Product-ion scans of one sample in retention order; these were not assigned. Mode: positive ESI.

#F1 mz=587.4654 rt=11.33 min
    587.466 999
    587.538 134
    586.518 45

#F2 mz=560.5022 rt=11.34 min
    560.501 999
    262.251 54

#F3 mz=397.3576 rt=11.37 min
    397.358 999
    187.122 542
    188.127 85
    174.114 83
    382.334 79

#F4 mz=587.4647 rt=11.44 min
    585.450 999
    587.465 576

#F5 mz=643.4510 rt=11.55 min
    575.466 999
    576.470 379
    640.493 174
    577.469 128
    641.506 94
    641.341 71
    578.485 56
    640.426 51
    90.976 49

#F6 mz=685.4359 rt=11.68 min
    685.436 999

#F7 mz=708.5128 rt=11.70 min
    607.391 999
    551.329 945
    663.452 905
    495.267 812
    608.397 515
    664.458 505
    552.331 326
    496.270 322
    639.497 128
    439.204 125
    553.327 91
    609.390 85
    705.469 78
    665.460 76
    497.272 56
    640.495 54
    440.202 53

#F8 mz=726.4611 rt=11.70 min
    685.436 999
    686.439 511
    687.442 103

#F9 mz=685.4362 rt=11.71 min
    685.436 999

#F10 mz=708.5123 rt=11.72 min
    607.389 999
    551.329 903
    663.455 823
    495.267 666
    608.393 575
    552.329 433
    496.266 350
    664.454 349
    439.201 155
    665.458 85
    553.334 73
    497.277 52
    609.401 51

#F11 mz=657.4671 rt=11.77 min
    589.481 999
    590.484 496
    591.490 79

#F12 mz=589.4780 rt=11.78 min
    589.480 999
    587.548 246
    310.310 205
    327.338 53

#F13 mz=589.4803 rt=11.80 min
    589.482 999
    587.551 106
    310.310 73
    587.495 25
    327.339 22

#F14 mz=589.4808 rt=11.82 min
    589.480 999
    310.310 186
    587.544 77

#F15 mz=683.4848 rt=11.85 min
    615.496 999
    616.498 484
    617.503 74
    90.979 27
    615.574 24

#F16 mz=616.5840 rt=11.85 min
    616.582 999
    540.002 107

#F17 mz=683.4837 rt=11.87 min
    615.497 999
    616.503 442
    617.502 86
    90.980 31

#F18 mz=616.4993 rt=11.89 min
    616.498 999
    540.010 78
    477.982 55

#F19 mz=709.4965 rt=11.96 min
    641.513 999
    642.514 388
    643.512 133
    707.167 88
    706.143 63

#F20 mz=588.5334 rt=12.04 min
    588.531 999
    587.545 151

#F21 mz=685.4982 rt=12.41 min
    617.512 999
    618.516 392
    619.511 76
    90.976 53

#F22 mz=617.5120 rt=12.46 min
    617.511 999
    540.009 58
    615.579 50
    475.992 44

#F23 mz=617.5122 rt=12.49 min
    617.512 999
    540.005 85
    558.013 36
    477.991 22
    393.978 21
    475.988 21
    615.572 18

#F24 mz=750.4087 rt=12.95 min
    709.381 999
    710.382 468
    711.380 415
    712.386 167
    150.056 129
    712.311 40

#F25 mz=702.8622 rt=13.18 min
    226.952 999
    158.965 254
    362.925 176
    280.896 91
    90.979 76
    430.913 67
    291.897 66
    236.905 48

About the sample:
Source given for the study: food metagenome
Instrument: maXis
This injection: strain: conventional ground beef; method: C18 RP-UHPLC, positive ESI, maXis Impact; extract: ethanol-water (19:1); material: ground meat
Study: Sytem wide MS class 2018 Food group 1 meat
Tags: meat, food, GFOP
Repository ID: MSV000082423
